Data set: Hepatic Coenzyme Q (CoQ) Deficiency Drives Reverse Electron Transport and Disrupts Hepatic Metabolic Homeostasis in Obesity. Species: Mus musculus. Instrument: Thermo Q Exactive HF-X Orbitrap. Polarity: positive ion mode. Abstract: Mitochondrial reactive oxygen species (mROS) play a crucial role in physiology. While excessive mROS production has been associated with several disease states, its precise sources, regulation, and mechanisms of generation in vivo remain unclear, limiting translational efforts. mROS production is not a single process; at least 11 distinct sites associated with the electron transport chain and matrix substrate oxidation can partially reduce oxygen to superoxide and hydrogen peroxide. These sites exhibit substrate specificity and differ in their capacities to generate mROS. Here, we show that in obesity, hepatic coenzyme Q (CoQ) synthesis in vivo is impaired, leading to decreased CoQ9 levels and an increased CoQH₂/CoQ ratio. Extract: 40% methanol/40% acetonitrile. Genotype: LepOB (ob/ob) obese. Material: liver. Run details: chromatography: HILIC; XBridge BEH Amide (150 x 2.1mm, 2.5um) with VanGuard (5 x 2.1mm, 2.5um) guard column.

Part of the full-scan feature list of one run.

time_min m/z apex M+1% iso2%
4.46 648.063 1.1e5 26 23
4.46 118.157 5.8e4 - -
4.46 628.077 4.5e4 - -
4.46 252.036 3.8e4 - -
4.46 122.097 3.3e4 - -
4.46 898.093 3.0e4 - -
4.46 659.054 2.8e4 - -
4.46 876.111 2.6e4 - -
4.46 149.003 2.3e4 - -
4.48 309.968 1.8e5 9 99
4.48 118.110 1.4e5 - -
4.48 399.199 8.8e4 - -
4.48 795.060 7.2e4 29 -
4.48 118.016 4.7e4 - -
4.48 585.556 4.7e4 52 -
4.48 118.099 4.1e4 - -
4.48 395.025 3.9e4 - -
4.48 596.547 2.6e4 - -
4.48 422.011 2.5e4 - -
4.48 539.013 2.2e4 - -
4.48 328.233 1.9e4 - -
4.48 547.026 1.9e4 - -
4.48 125.673 1.7e4 - -
4.50 118.040 7.8e4 - -
4.50 118.017 7.5e4 - -
4.50 670.045 7.2e4 28 20
4.50 328.148 7.2e4 - -
4.50 400.899 3.8e4 - -
4.50 313.964 3.5e4 - -
4.50 398.900 3.3e4 - -
4.50 118.067 2.9e4 - -
4.50 402.897 2.8e4 - -
4.50 117.771 2.8e4 - -
4.50 118.116 2.1e4 - -
4.50 126.373 2.1e4 - -
4.50 301.036 2.1e4 - -
4.50 241.156 1.8e4 - -
4.50 80.050 1.7e4 - -
4.50 180.008 1.7e4 - -
4.50 178.036 1.7e4 - -
4.50 101.108 1.6e4 - -
4.50 262.062 1.6e4 - -
4.50 206.067 1.5e4 - -
4.53 545.030 8.5e4 - -
4.53 388.018 5.8e4 - -
4.53 378.210 5.2e4 - -
4.53 386.020 4.5e4 - -
4.53 222.072 3.6e4 - -
4.53 258.145 3.6e4 - -
4.53 236.163 3.4e4 - -
4.53 261.181 2.6e4 - -
4.53 302.206 2.3e4 - -
4.53 117.770 1.8e4 - -
4.55 290.158 6.8e4 - -
4.55 216.055 6.3e4 - -
4.55 692.027 3.9e4 - -
4.55 298.058 1.8e4 - -
4.55 158.041 1.5e4 - -
4.57 420.015 1.8e5 - -
4.57 100.113 1.8e5 - -
4.57 441.997 1.0e5 - -
4.57 118.133 6.9e4 - -
4.57 241.153 6.5e4 - -
4.57 118.072 4.6e4 39 -
4.57 96.079 3.6e4 - -
4.57 118.404 3.0e4 - -
4.57 556.022 2.0e4 - -
4.57 443.993 1.8e4 - -
4.59 102.128 5.0e4 - -
4.59 139.098 2.4e4 - -
4.59 714.009 2.2e4 - -
4.59 197.130 2.1e4 - -
4.59 206.118 1.6e4 - -
4.61 118.111 1.2e5 - -
4.61 463.980 9.1e4 - -
4.61 125.108 8.2e4 - -
4.61 588.994 4.9e4 - -
4.61 476.204 3.6e4 - -
4.61 230.070 2.5e4 - -
4.61 839.024 2.5e4 - -
4.61 187.957 2.0e4 - -
4.61 221.139 2.0e4 - -
4.61 84.082 2.0e4 - -
4.61 295.064 1.9e4 - -
4.61 700.628 1.8e4 - -
4.61 323.063 1.8e4 - -
4.61 147.978 1.8e4 - -
4.61 316.212 1.7e4 - -
4.61 258.069 1.6e4 - -
4.61 787.605 1.6e4 - -
4.63 128.954 1.7e5 - -
4.63 176.066 1.6e5 - -
4.63 130.087 1.5e5 - -
4.63 102.128 1.4e5 - -
4.63 159.113 1.8e4 - -
4.63 405.167 1.8e4 - -
4.63 503.972 1.6e4 - -
4.65 104.071 7.8e4 - -
4.65 171.982 4.9e4 - -
4.65 300.127 2.6e4 - -
4.65 275.950 2.4e4 - -
4.65 267.885 1.8e4 - -
4.65 215.126 1.8e4 - -
4.65 465.975 1.6e4 - -
4.67 209.979 9.0e4 - -
4.67 111.092 7.3e4 - -
4.67 610.977 5.4e4 - -
4.67 567.012 4.9e4 - -
4.67 356.975 4.9e4 - -
4.67 108.081 3.7e4 - -
4.67 162.993 3.1e4 - -
4.67 104.960 2.2e4 - -
4.67 757.973 2.0e4 - -
4.67 416.930 1.9e4 - -
4.67 735.991 1.9e4 - -
4.67 125.016 1.8e4 - -
4.67 154.134 1.8e4 - -
4.67 178.087 1.7e4 - -
4.67 155.070 1.6e4 - -
4.70 210.899 4.9e4 - -
4.70 118.123 4.8e4 - -
4.70 165.139 4.4e4 - -
4.70 430.162 3.3e4 - -
4.70 729.974 2.3e4 - -
4.70 175.083 2.0e4 - -
4.70 329.006 1.6e4 - -
4.70 179.126 1.5e4 - -
4.70 194.079 1.5e4 - -
4.72 170.129 8.9e4 - -
4.72 359.125 8.3e4 - -
4.72 265.116 4.2e4 - -
4.72 152.071 3.7e4 - -
4.72 288.088 3.2e4 - -
4.72 269.933 3.1e4 - -
4.72 152.949 2.6e4 - -
4.72 422.947 2.0e4 - -
4.72 179.995 1.8e4 - -
4.72 140.997 1.8e4 - -
4.74 295.001 1.3e5 - -
4.74 179.005 7.6e4 - -
4.74 99.532 3.3e4 - -
4.74 265.887 2.4e4 - -
4.74 520.333 1.7e4 - -
4.74 244.988 1.7e4 - -
4.76 386.124 3.2e4 - -
4.76 195.088 1.9e4 - -
4.76 585.986 1.8e4 - -
4.76 432.962 1.7e4 - -
4.76 181.974 1.5e4 - -
4.78 168.150 3.2e4 - -
4.78 263.985 2.3e4 - -
4.78 497.955 2.1e4 - -
4.78 222.967 1.8e4 - -
4.80 99.092 8.2e4 - -
4.80 288.916 3.6e4 - -
4.80 234.197 3.6e4 - -
4.80 115.087 3.0e4 - -
4.80 286.918 2.9e4 - -
4.80 102.034 2.1e4 - -
4.82 100.076 1.5e4 - -
4.84 164.007 1.3e5 - -
4.84 271.964 1.1e5 - -
4.84 250.942 1.0e5 - -
4.84 385.255 7.9e4 - -
4.84 252.940 7.4e4 - -
4.84 156.113 6.1e4 - -
4.84 203.035 5.5e4 - -
4.84 604.959 4.0e4 - -
4.84 254.938 2.5e4 - -
4.84 327.008 1.9e4 - -
4.84 751.956 1.9e4 - -
4.84 339.874 1.5e4 - -
4.87 457.962 8.6e4 - -
4.87 205.034 2.7e4 - -
4.87 180.150 2.3e4 - -
4.89 90.527 5.5e4 - -
4.89 854.989 1.5e4 - -
4.91 182.075 1.0e5 - -
4.91 94.066 7.3e4 - -
4.91 85.077 1.8e4 - -
4.93 125.997 1.2e5 - -
4.93 160.037 4.0e4 - -
4.93 247.025 2.8e4 - -
4.93 437.976 1.9e4 - -
4.93 426.988 1.6e4 - -
4.93 125.959 1.6e4 - -
4.93 296.957 1.5e4 - -
4.95 133.032 1.1e5 - -
4.95 118.098 8.7e4 - -
4.95 126.006 3.1e4 - -
4.95 104.053 2.9e4 - -
4.95 143.118 2.8e4 - -
4.95 190.026 2.3e4 - -
4.95 149.003 2.2e4 - -
4.95 260.074 1.7e4 - -
4.98 168.044 1.7e5 - -
4.98 686.010 4.1e4 - -
4.98 211.980 3.6e4 - -
4.98 318.191 2.9e4 - -
4.98 553.013 2.6e4 - -
